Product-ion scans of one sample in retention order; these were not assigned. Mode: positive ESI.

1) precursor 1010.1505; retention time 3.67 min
m_z = { 1010.1514, 110.0693, 324.1278, 209.0998, 181.1066, 159.0885, 306.1159, 1005.8971, 966.6278, 120.0789, 175.1040, 147.0414, 991.6436, 1006.1475, 130.0608, 261.1194, 435.2166, 325.1283, 991.3881, 293.1004, 967.1216, 318.1389, 1005.6456, 959.6286, 1006.3921, 991.1490, 991.8907, 1005.3957, 317.0664, 960.1295, 233.1287, 959.3841, 421.1768, 966.8706, 1007.3757, 959.8731 };
ab = { 999, 633, 479, 412, 294, 269, 141, 132, 115, 105, 104, 99, 97, 94, 94, 91, 87, 86, 82, 78, 78, 76, 73, 69, 63, 61, 60, 60, 59, 58, 57, 57, 55, 50, 49, 48 };

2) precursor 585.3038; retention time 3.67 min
m_z = { 207.1712, 189.1611, 225.1807, 133.0981, 208.1763, 190.1640, 243.1918, 165.1613, 147.0429, 558.0048, 261.2043, 226.1835, 141.0898, 137.0956, 127.0385, 317.0615, 109.0963, 163.1457, 95.0836, 161.1308, 129.1009, 97.1009, 123.1130, 120.0811, 150.1325 };
ab = { 999, 599, 350, 136, 134, 126, 102, 93, 74, 70, 68, 66, 54, 49, 41, 40, 38, 37, 36, 34, 34, 32, 31, 30, 30 };

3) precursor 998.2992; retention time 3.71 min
m_z = { 293.0983, 147.0416, 294.1014, 333.0569, 473.0998, 275.0869, 455.1492, 289.0659, 148.0452, 325.1092, 315.0439, 257.0796, 163.0563, 213.0891, 334.0584, 145.0461, 169.0465, 231.0995 };
ab = { 999, 561, 182, 152, 111, 101, 63, 57, 57, 56, 52, 50, 46, 40, 38, 33, 33, 31 };

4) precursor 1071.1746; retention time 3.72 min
m_z = { 1069.6715, 563.2144, 1069.4208, 377.1528, 110.0695, 159.0887, 448.1879, 564.2158, 349.1567, 1071.1770, 1065.6666, 429.2967, 1065.4156, 1051.4136, 1051.1653, 1050.9095, 1065.9171, 1026.3975, 1026.6476, 1066.1671, 435.2191, 175.1054, 324.1242, 378.1540, 420.1962, 130.0626, 1026.1482, 1065.1669, 120.0782, 1019.3983, 1051.6664, 1010.1489, 1026.9011, 240.0947, 1019.6460, 209.0996 };
ab = { 999, 548, 405, 375, 258, 191, 176, 162, 147, 144, 128, 114, 111, 107, 106, 104, 101, 82, 82, 79, 76, 73, 69, 68, 68, 67, 64, 63, 57, 56, 53, 51, 50, 50, 48, 46 };

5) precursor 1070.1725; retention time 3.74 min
m_z = { 563.2145, 1070.1724, 377.1516, 110.0690, 429.2951, 159.0890, 448.1891, 564.2184, 349.1573, 130.0625, 175.1062, 120.0775, 378.1558, 399.3220, 129.0603, 420.1916, 324.1270, 1065.9170, 147.0634, 233.1234, 147.0406, 883.4627, 318.1418, 381.3091, 435.2225, 293.1031, 430.2980, 261.1203, 1066.1627, 411.2857, 1051.4196, 1065.4171, 240.0937, 884.4567, 660.2641, 1065.6632 };
ab = { 999, 944, 791, 395, 372, 362, 320, 316, 257, 215, 204, 192, 168, 166, 145, 144, 140, 139, 130, 128, 126, 121, 116, 105, 103, 103, 103, 102, 102, 101, 99, 98, 98, 96, 96, 95 };

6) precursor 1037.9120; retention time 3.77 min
m_z = { 1037.9117, 249.0955, 435.1585, 221.1010, 320.1324, 159.0894, 436.1620, 110.0697, 250.0989, 1033.9082, 1033.6552, 120.0790, 175.1061, 1033.4070, 130.0628, 1034.1556, 994.3892, 1019.4065, 1019.1502, 1018.9030, 1019.6567, 292.1379, 1033.1573, 222.1034, 987.3913, 994.1373, 987.6396, 994.6354, 435.2169, 176.0792, 321.1343, 1034.4075, 233.1255, 183.1474, 261.1196, 994.8869 };
ab = { 999, 800, 799, 530, 261, 190, 156, 107, 93, 89, 88, 83, 83, 79, 79, 78, 74, 73, 72, 66, 65, 65, 58, 56, 55, 54, 53, 53, 52, 52, 51, 48, 47, 46, 46, 45 };

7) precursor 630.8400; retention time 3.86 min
m_z = { 166.0842, 253.1161, 326.1699, 185.1643, 570.3177, 86.0948, 120.0792, 201.1214, 129.1013, 448.2413, 358.1686, 213.1569, 207.1129, 440.2146, 229.1162, 568.3061, 341.1427, 186.1674, 376.7323, 456.2784, 254.1178, 448.7513, 571.3232, 244.1249, 167.0873, 334.6915, 298.1417, 230.0734, 325.6773, 334.1890, 183.1507, 388.1729, 235.1041, 542.3261, 551.2794, 173.1256 };
ab = { 999, 947, 523, 501, 472, 444, 427, 335, 306, 267, 230, 220, 209, 181, 142, 131, 128, 127, 127, 121, 116, 114, 109, 105, 94, 94, 92, 92, 85, 82, 81, 80, 80, 77, 76, 74 };

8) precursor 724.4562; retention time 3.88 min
m_z = { 724.4573, 722.4415 };
ab = { 999, 6 };

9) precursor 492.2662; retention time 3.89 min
m_z = { 398.3396, 399.3423, 120.0780, 134.0443, 129.1012, 400.3414, 217.1306, 137.0577, 278.0777, 159.1137, 396.3255, 474.1926, 110.0719 };
ab = { 999, 360, 118, 89, 81, 71, 69, 68, 68, 56, 52, 46, 40 };

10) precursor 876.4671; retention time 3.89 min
m_z = { 876.4668, 593.2239, 230.1122, 129.1003, 226.1527, 185.0915, 713.2646, 159.0914, 221.0996, 136.0734, 249.0952, 157.0954, 321.0466, 872.5199, 120.0794, 317.1518, 317.0623, 166.0517, 713.2263, 261.0249 };
ab = { 999, 32, 31, 22, 22, 18, 18, 16, 12, 12, 12, 11, 11, 10, 10, 10, 9, 9, 9, 8 };

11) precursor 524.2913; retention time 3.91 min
m_z = { 398.3384, 399.3417, 129.0525, 400.3442, 85.0271, 145.0479, 147.0614, 127.0378 };
ab = { 999, 324, 66, 53, 52, 49, 35, 33 };

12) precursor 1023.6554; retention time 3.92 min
m_z = { 249.0950, 435.1585, 1023.6580, 221.1001, 320.1336, 159.0884, 183.1483, 436.1614, 226.1534, 250.0968, 120.0798, 378.2020, 130.0625, 176.0782, 155.0795, 435.2213, 129.1011, 1021.0327, 147.0401, 110.0699, 1019.1504, 1021.4069, 233.1279, 1019.6603, 1021.2950, 296.1217, 1020.1443, 217.0801, 292.1377, 1021.5195, 1018.9000, 1019.9086, 314.1377, 671.1890, 1016.6548, 189.0854 };
ab = { 999, 675, 638, 589, 312, 228, 172, 163, 144, 141, 132, 132, 118, 102, 97, 95, 94, 89, 88, 85, 83, 81, 75, 73, 71, 71, 70, 68, 68, 66, 61, 61, 61, 61, 61, 60 };

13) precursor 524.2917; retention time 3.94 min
m_z = { 398.3388, 399.3420, 85.0280, 129.0520, 400.3488, 127.0365, 145.0487, 383.3281, 147.0605, 445.7461 };
ab = { 999, 360, 79, 66, 62, 47, 41, 38, 35, 31 };

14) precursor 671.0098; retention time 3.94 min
m_z = { 263.1357, 264.1403, 129.1009, 136.0743, 185.1620, 193.0947, 213.1553, 373.1664, 120.0778, 199.1028, 240.1297, 70.0647, 201.1214, 244.1312, 237.1319, 279.2271, 227.1015, 194.0983, 84.0815, 350.2144, 658.3987, 634.8275, 474.2388, 488.1971, 147.0707, 231.1487 };
ab = { 999, 183, 170, 145, 140, 114, 87, 80, 71, 68, 65, 60, 57, 54, 51, 49, 46, 44, 42, 40, 39, 36, 36, 34, 32, 31 };

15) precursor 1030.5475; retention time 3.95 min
m_z = { 1030.5474, 1028.5275, 383.3302, 293.0971, 147.0431, 869.4935, 942.4843, 719.3890 };
ab = { 999, 23, 13, 11, 10, 6, 5, 5 };

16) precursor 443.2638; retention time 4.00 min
m_z = { 398.3366, 399.3401, 85.0273, 400.3421, 129.0521 };
ab = { 999, 317, 48, 44, 43 };

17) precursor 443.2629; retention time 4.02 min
m_z = { 398.3355, 399.3390, 85.0271, 400.3422, 129.0517 };
ab = { 999, 307, 51, 44, 41 };

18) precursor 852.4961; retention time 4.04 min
m_z = { 852.4973, 850.4812 };
ab = { 999, 56 };

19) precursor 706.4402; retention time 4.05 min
m_z = { 706.4406, 704.4252 };
ab = { 999, 9 };

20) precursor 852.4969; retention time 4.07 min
m_z = { 852.4980, 852.8873, 852.9893 };
ab = { 999, 26, 18 };

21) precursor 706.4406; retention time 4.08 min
m_z = { 706.4415, 704.4245 };
ab = { 999, 43 };

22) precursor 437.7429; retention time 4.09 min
m_z = { 398.3358, 399.3391, 129.0516, 437.7436, 400.3362, 85.0285, 98.0947 };
ab = { 999, 353, 98, 78, 62, 50, 46 };

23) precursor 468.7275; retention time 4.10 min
m_z = { 398.3372, 399.3382, 317.6807, 209.0175, 164.9914, 468.7248, 237.0211, 111.0406, 219.0150, 98.9808, 152.9906, 137.1275, 342.6843, 227.0280, 440.3416, 83.0492, 145.0447, 129.0522, 143.0005, 308.6760, 151.0141, 335.0906, 318.1808, 380.3195, 309.1780, 81.0663 };
ab = { 999, 264, 125, 117, 102, 91, 87, 84, 84, 77, 75, 75, 74, 71, 58, 56, 47, 46, 46, 45, 44, 44, 42, 41, 36, 35 };

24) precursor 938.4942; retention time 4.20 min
m_z = { 938.4936, 894.5050, 895.5085, 896.5064, 380.3268, 189.0720, 398.3351 };
ab = { 999, 55, 23, 8, 6, 5, 5 };

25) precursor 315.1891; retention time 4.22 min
m_z = { 137.0212, 223.0714, 249.0503, 221.0557, 251.0648, 205.0616, 224.0740, 239.0642, 267.0614, 277.0421, 181.0612, 177.0676, 233.0569, 147.0417, 160.0504, 138.0223, 268.0676, 195.0787, 206.0630, 175.0378, 250.0620, 123.0414, 211.0707, 295.0564, 193.0609, 234.0637, 145.0264, 197.0587, 148.0427, 225.0811, 159.1138, 183.0771 };
ab = { 999, 859, 463, 363, 360, 344, 284, 243, 181, 170, 143, 132, 132, 124, 121, 118, 110, 98, 90, 89, 82, 78, 77, 71, 63, 62, 60, 60, 55, 54, 53, 49 };

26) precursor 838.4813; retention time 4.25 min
m_z = { 838.4808, 129.1006, 147.0418, 213.1547, 147.0753, 163.0559, 317.0656 };
ab = { 999, 33, 26, 18, 14, 12, 10 };

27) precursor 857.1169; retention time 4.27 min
m_z = { 853.4971, 854.5008, 855.5043, 129.0990, 857.1187, 218.1453, 344.1938, 245.1256, 120.0780, 491.2558, 744.8633 };
ab = { 999, 534, 145, 144, 140, 64, 52, 43, 38, 35, 31 };

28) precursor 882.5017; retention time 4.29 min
m_z = { 882.5047, 880.4882 };
ab = { 999, 28 };

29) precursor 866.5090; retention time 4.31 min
m_z = { 866.5100, 864.4929, 116.0672, 136.0715, 86.0951, 120.0785, 187.1410, 217.1280 };
ab = { 999, 27, 14, 10, 9, 9, 8, 6 };

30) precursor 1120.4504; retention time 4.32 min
m_z = { 116.0681, 1106.6901, 1120.4490, 86.0941, 245.1251, 187.1406, 136.0735, 1106.9324, 1099.6981, 1115.6963, 1099.1982, 1106.4418, 1107.4492, 1116.1960, 1098.9458, 143.1156, 217.1293, 263.1310, 866.5042, 1116.4508, 1098.6923, 1107.1896, 1107.6995, 1100.1816, 1111.1942, 1106.1874, 1099.4321, 360.1878, 1079.4432, 1111.4546, 1116.7057, 1099.9412, 1066.6715, 1102.4431, 70.0633, 1070.9175 };
ab = { 999, 396, 348, 245, 240, 236, 210, 206, 203, 172, 170, 168, 155, 154, 147, 146, 143, 141, 133, 124, 121, 115, 114, 112, 110, 109, 108, 105, 104, 104, 98, 98, 95, 91, 90, 89 };

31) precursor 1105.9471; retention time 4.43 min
m_z = { 116.0678, 1092.6887, 1092.4386, 1092.9357, 187.1389, 1105.9491, 217.1279, 1101.6978, 1092.1902, 86.0936, 1101.4412, 1085.1868, 1101.9493, 1093.1918, 1097.1957, 1085.4379, 136.0709, 1101.1998, 360.1846, 70.0638, 1091.9403, 1084.9359, 245.1244, 1102.1924, 1096.9423, 143.1150, 1085.6864, 1096.6908, 1084.6898, 1088.1899, 120.0773, 1093.4388, 263.1319, 1097.4508, 1087.6863, 1097.7009 };
ab = { 999, 420, 374, 327, 320, 311, 302, 294, 288, 277, 269, 269, 260, 257, 218, 205, 203, 179, 177, 174, 167, 165, 163, 162, 159, 159, 152, 148, 144, 142, 142, 136, 129, 128, 107, 104 };

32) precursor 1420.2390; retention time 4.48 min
m_z = { 1420.2408, 116.0678, 245.1223, 1381.8831, 217.1291, 360.1833, 263.1316, 1382.2295, 1381.5652, 447.2186, 1382.5518, 1372.8796, 1375.8691, 187.1399, 1414.2015, 325.1027, 129.1023, 1300.1719, 1414.5609, 332.1584, 1373.2356, 1065.4250, 1383.5500, 1372.2078, 1376.2250, 1381.2510, 215.1321, 1310.5365, 1413.8890, 1411.5896, 1411.2504, 1411.9287 };
ab = { 999, 158, 142, 115, 109, 104, 88, 76, 72, 59, 51, 49, 47, 46, 44, 43, 40, 40, 38, 37, 37, 36, 36, 35, 34, 34, 33, 33, 33, 32, 30, 30 };

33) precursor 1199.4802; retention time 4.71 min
m_z = { 116.0680, 229.1490, 86.0947, 136.0726, 120.0776, 187.1410, 1194.9753, 1190.9640, 1195.2201, 117.0695, 1190.7178, 1195.4747, 230.1532, 1194.7255, 1182.2234, 1186.2129, 1199.4796, 143.1144, 1190.2245, 1181.1862, 1186.7122, 1191.2164, 1181.9502, 1194.4851, 1091.6752, 272.1546, 215.1310, 1165.9653, 1190.4594, 171.1069, 1195.9771, 1111.9299, 1181.7207, 137.0745, 1132.4591, 205.0929 };
ab = { 999, 573, 320, 253, 152, 117, 95, 94, 83, 77, 75, 75, 73, 67, 65, 65, 58, 56, 50, 46, 46, 46, 44, 44, 41, 40, 40, 40, 39, 38, 38, 38, 38, 33, 33, 33 };

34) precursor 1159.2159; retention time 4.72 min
m_z = { 116.0677, 229.1496, 136.0719, 86.0950, 1154.7126, 1154.4629, 187.1389, 120.0776, 1154.2141, 1155.2112, 1159.2126, 1154.9642, 1150.2173, 1149.9570, 1150.4622, 1145.7021, 215.1332, 1140.9554, 237.1194, 117.0711, 1145.4569, 143.1146, 1145.9543, 1153.9679, 1149.7073, 230.1535, 1141.2028, 1145.1996, 254.1426, 127.0352, 1155.4587, 171.1093, 1133.4490, 177.0962, 1146.2086, 1150.9636 };
ab = { 999, 332, 283, 261, 146, 124, 124, 110, 100, 97, 94, 84, 82, 79, 72, 60, 57, 54, 52, 51, 51, 46, 41, 41, 41, 40, 40, 39, 37, 37, 36, 36, 35, 34, 33, 33 };

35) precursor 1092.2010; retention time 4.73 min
m_z = { 116.0679, 1092.1958, 229.1495, 86.0949, 136.0720, 187.1402, 120.0781, 1063.9354, 237.1192, 1063.4290, 117.0708, 1087.9434, 215.1331, 1063.6855, 177.0960, 143.1135, 1057.1901, 1087.6849, 1059.1779, 272.1570, 1059.4363, 230.1552, 1058.9332, 1064.1891, 197.1233, 205.0921, 171.1109, 131.0768, 1088.1770, 159.0730, 1059.6849, 113.0682, 254.1427, 1088.4415, 1088.6902, 1058.6808 };
ab = { 999, 444, 382, 271, 236, 223, 160, 78, 75, 71, 68, 68, 66, 58, 58, 56, 52, 51, 49, 49, 47, 46, 46, 46, 45, 43, 43, 42, 41, 39, 38, 38, 38, 38, 38, 37 };

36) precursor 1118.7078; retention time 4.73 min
m_z = { 116.0677, 229.1497, 1118.7062, 86.0943, 136.0728, 1113.9507, 1114.2052, 187.1404, 1113.7026, 1114.4507, 120.0775, 1105.1997, 1104.9459, 237.1192, 1114.6949, 1114.9570, 117.0699, 1105.4452, 1104.6888, 143.1124, 1109.6975, 1097.4420, 1097.6968, 1105.9440, 1109.9446, 230.1552, 1113.4465, 1097.9419, 1076.9316, 201.1207, 1115.4576, 1090.1910, 1109.1833, 1105.6992, 1104.4393, 215.1368 };
ab = { 999, 388, 277, 248, 245, 208, 189, 172, 150, 146, 133, 103, 102, 89, 85, 73, 71, 71, 70, 65, 63, 59, 57, 55, 52, 52, 49, 49, 49, 46, 46, 44, 43, 43, 42, 40 };

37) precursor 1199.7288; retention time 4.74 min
m_z = { 116.0676, 229.1501, 136.0726, 86.0949, 120.0770, 187.1404, 1190.4751, 1195.4823, 1186.4739, 272.1534, 1185.9724, 1181.4576, 143.1151, 230.1511, 1194.9581, 1168.2240, 237.1220, 1186.2212, 1186.7067, 1181.7184, 127.0357, 1195.7178, 215.1363, 1152.9586, 1190.2211, 1169.4478, 1191.7137, 205.0946, 1116.9084, 1160.2006, 110.0566, 254.1380, 265.1134, 137.0771, 1190.9767 };
ab = { 999, 454, 294, 273, 146, 97, 79, 65, 58, 58, 57, 56, 55, 55, 52, 51, 50, 50, 50, 48, 44, 43, 43, 42, 41, 39, 38, 37, 37, 36, 36, 36, 36, 35, 35 };

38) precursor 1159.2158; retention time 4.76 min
m_z = { 116.0677, 229.1501, 86.0949, 136.0721, 120.0774, 187.1394, 1154.7128, 1154.9696, 117.0712, 1146.2103, 1149.9625, 143.1134, 1150.2104, 230.1540, 1141.2017, 1154.4553, 237.1182, 1155.2244, 1145.4493, 1150.7078, 1138.1960, 1140.9617, 1149.7145, 1145.9437, 1155.4532, 1159.2289, 1141.4641, 1150.4664, 102.0529, 127.0350, 1145.7068, 1128.6888, 1136.7026, 1138.7096, 215.1383, 1133.4407 };
ab = { 999, 498, 294, 228, 184, 160, 109, 106, 91, 82, 80, 78, 69, 63, 63, 61, 60, 60, 59, 58, 57, 56, 56, 52, 48, 46, 46, 43, 42, 39, 39, 37, 37, 37, 36, 35 };

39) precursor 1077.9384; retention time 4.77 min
m_z = { 116.0679, 229.1495, 1077.9380, 177.0991, 120.0777, 86.0948, 187.1389, 136.0717, 205.0932, 237.1178, 306.1374, 230.1533, 265.1127, 1070.4417, 117.0711, 1070.6964, 215.1340, 1058.9316, 143.1139, 1058.6760, 288.1288, 1070.1865, 1049.1792, 234.1389, 1074.9393, 70.0638, 1065.9331, 1070.9342, 129.0985, 285.1172, 1065.4265, 216.0945, 1073.6764, 255.1002, 1058.4468, 1071.1743 };
ab = { 999, 472, 400, 331, 325, 229, 228, 194, 177, 144, 96, 82, 75, 72, 68, 67, 59, 57, 57, 56, 55, 53, 51, 51, 50, 49, 49, 46, 45, 45, 43, 43, 43, 42, 42, 42 };

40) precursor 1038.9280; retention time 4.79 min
m_z = { 177.0982, 116.0679, 120.0775, 205.0919, 1038.9299, 229.1485, 306.1373, 237.1192, 136.0718, 86.0950, 187.1401, 178.1011, 234.1406, 129.0987, 288.1270, 265.1133, 362.2327, 1034.6851, 121.0799, 451.1882, 143.1142, 215.1340, 423.1931, 230.1514, 238.1241, 1010.4108, 1035.1698, 70.0643, 201.1210, 475.3199, 1034.4326, 307.1393, 117.0722, 206.0947, 1034.1761, 171.1100 };
ab = { 999, 666, 579, 366, 286, 284, 217, 205, 150, 141, 138, 134, 133, 99, 93, 76, 68, 63, 54, 43, 43, 41, 41, 40, 38, 37, 37, 36, 35, 35, 34, 33, 32, 32, 31, 31 };

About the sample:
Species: Solanum tuberosum
Mass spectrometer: maXis
Preparation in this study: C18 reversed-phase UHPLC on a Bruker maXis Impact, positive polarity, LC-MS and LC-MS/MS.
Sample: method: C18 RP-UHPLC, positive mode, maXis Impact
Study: Food potato 2018
Accession: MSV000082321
